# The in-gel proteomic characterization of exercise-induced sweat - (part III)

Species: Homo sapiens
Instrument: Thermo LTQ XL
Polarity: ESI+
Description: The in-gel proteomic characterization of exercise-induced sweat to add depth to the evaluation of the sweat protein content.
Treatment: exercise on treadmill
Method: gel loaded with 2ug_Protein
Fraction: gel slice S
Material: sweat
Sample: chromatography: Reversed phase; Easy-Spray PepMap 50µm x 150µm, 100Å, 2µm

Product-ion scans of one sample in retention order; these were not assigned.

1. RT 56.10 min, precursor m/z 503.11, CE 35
- major, >10%: 221.15; 281.06; 341.07; 415.01; 484.20; 485.04
- minor, <10%: 298.84; 388.86; 443.14; 443.90; 457.35; 458.58; 461.97; 467.29; 482.91

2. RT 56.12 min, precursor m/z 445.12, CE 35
- major, >10%: 340.97; 426.29; 427.07; 429.06
- minor, <10%: 221.06; 351.04; 358.54; 385.58; 398.84; 409.11; 444.77

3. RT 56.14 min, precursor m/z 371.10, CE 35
- major, >10%: 352.62; 353.25; 355.06
- minor, <10%: 146.94; 259.10; 276.89; 281.03; 281.94; 283.02; 327.24; 330.12; 334.83; 351.12

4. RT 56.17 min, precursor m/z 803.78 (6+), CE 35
- major, >10%: 689.01; 689.88; 713.39; 743.82; 745.99; 751.08; 767.19; 777.57; 779.33; 782.21; 785.10; 786.09; 838.34; 888.98; 901.68; 915.22; 918.64; 938.51

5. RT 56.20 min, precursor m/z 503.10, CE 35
- major, >10%: 281.05; 341.13; 415.10; 484.40; 485.13
- minor, <10%: 221.16; 265.20; 298.58; 388.76; 443.15; 444.03; 457.03; 461.38; 483.28

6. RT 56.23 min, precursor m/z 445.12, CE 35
- major, >10%: 341.07; 385.73; 427.20; 429.08
- minor, <10%: 331.05; 332.89; 351.06; 358.54; 401.14; 403.45; 404.36; 409.10; 425.05; 426.31; 444.96

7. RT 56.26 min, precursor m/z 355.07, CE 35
- major, >10%: 266.99; 285.00
- minor, <10%: 337.07

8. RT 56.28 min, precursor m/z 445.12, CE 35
- major, >10%: 341.04; 350.97; 426.67; 427.41; 428.99
- minor, <10%: 221.02; 330.90; 385.94; 409.15; 425.07

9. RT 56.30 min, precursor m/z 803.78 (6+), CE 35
- major, >10%: 751.26; 759.92; 762.85; 765.60; 774.51; 776.54; 777.47; 779.04; 782.16; 785.07; 878.07; 895.79; 901.32; 906.95; 915.04; 918.49; 934.74; 938.26

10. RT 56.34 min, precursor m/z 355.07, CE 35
- major, >10%: 266.96; 285.08
- minor, <10%: 337.13; 339.07

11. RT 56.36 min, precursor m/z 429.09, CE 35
- major, >10%: 341.08
- minor, <10%: 358.85; 411.11

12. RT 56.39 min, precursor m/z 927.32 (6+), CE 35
- major, >10%: 758.94; 762.09; 780.10; 830.88; 854.19; 900.49; 903.94; 905.26; 908.96; 909.80; 957.91; 968.65; 984.31; 992.34; 1144.29; 1179.67; 1181.97; 1201.33

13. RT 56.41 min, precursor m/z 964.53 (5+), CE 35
- major, >10%: 868.60; 934.67; 938.50; 946.20
- minor, <10%: 853.40; 895.72; 901.08; 931.26; 932.94; 977.17; 1018.07; 1056.20; 1065.32; 1105.59; 1126.23; 1146.78; 1172.76; 1322.44

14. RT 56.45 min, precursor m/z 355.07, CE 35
- major, >10%: 267.02; 285.02
- minor, <10%: 337.12

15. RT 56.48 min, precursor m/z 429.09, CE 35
- major, >10%: 341.00
- minor, <10%: 318.95; 358.45; 411.04

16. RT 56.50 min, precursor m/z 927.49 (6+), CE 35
- major, >10%: 758.62; 780.04; 812.92; 854.29; 900.12; 903.93; 907.01; 909.01; 910.74; 911.49; 973.07; 992.77; 1008.80; 1110.86; 1129.73; 1138.25; 1157.61; 1201.40

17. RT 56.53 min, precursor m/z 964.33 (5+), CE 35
- major, >10%: 831.90; 869.89; 901.37; 924.12; 927.38; 934.72; 937.35; 938.38; 945.70; 947.58; 1041.74; 1043.30; 1044.92; 1064.68; 1097.35; 1126.02
- minor, <10%: 897.68; 1086.03

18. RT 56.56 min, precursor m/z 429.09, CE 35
- major, >10%: 341.02
- minor, <10%: 318.96; 358.25; 358.90; 411.05

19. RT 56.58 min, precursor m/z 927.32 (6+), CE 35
- major, >10%: 812.96; 845.48; 858.68; 867.84; 903.66; 909.95; 911.13; 940.24; 963.64; 968.40; 972.91; 997.29; 1001.11; 1008.65; 1144.15; 1182.03; 1201.48; 1296.79

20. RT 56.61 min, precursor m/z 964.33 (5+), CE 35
- major, >10%: 818.64; 918.68; 932.66; 934.73; 938.33
- minor, <10%: 903.03; 904.92; 924.02; 942.28; 944.74; 946.32; 950.49; 1010.64; 1073.05; 1096.94; 1140.44; 1147.28; 1204.25

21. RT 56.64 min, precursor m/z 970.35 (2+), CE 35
- major, >10%: 787.68; 834.18; 840.11; 856.05; 884.85; 912.02; 940.18; 945.49; 948.92; 951.85; 953.03; 954.71; 990.05; 1133.26; 1155.70; 1169.66; 1205.65; 1547.17

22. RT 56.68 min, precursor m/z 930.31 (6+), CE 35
- major, >10%: 758.58; 770.58; 815.76; 842.87; 858.49; 870.63; 882.53; 903.64; 909.16; 911.38; 912.32; 960.72; 1015.53; 1030.83; 1033.85; 1074.10; 1112.92; 1132.91

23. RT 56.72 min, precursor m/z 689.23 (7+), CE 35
- major, >10%: 575.02; 629.85; 653.07; 653.86; 656.21; 663.97; 666.77; 668.07; 669.04; 670.21; 670.93; 729.91; 762.82; 765.47; 776.35; 779.18; 782.37; 918.56

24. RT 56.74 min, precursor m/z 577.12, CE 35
- major, >10%: 221.10; 281.11; 355.06; 415.04; 441.25; 462.77; 489.12; 516.82; 518.06; 531.17; 533.01; 541.05; 556.81; 558.53; 559.31; 577.18
- minor, <10%: 301.13; 536.01

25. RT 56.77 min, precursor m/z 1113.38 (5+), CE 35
- major, >10%: 836.96; 964.45; 1053.15; 1065.96; 1196.17; 1197.13; 1201.51; 1220.62; 1221.48; 1224.81; 1225.70; 1253.38; 1259.26; 1277.01; 1281.74; 1326.25; 1343.95; 1437.50

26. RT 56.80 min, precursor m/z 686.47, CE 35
- major, >10%: 627.17; 668.49
- minor, <10%: 511.27

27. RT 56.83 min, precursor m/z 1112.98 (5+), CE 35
- major, >10%: 836.42; 932.49; 953.51; 959.20; 1052.90; 1096.74; 1143.81; 1171.43; 1177.32; 1196.17; 1202.03; 1217.74; 1225.13; 1253.22; 1266.52; 1282.27; 1343.99; 1381.46

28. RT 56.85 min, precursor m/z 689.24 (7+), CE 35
- major, >10%: 553.22; 575.04; 629.82; 656.63; 665.91; 666.76; 668.10; 670.48; 671.16; 751.41; 762.76; 765.88; 776.25; 777.85; 778.93; 779.56; 782.28; 918.77

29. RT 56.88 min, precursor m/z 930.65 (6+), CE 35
- major, >10%: 758.43; 759.51; 858.63; 882.68; 885.76; 898.21; 903.91; 907.14; 959.43; 960.91; 986.35; 991.22; 1129.35; 1138.46; 1144.81; 1175.15; 1205.34; 1220.53

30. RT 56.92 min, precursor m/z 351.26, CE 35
- major, >10%: 306.27; 333.03
- minor, <10%: 257.09; 259.33; 290.34; 291.19; 292.12; 305.32; 309.98; 323.26; 331.18; 333.79; 334.50
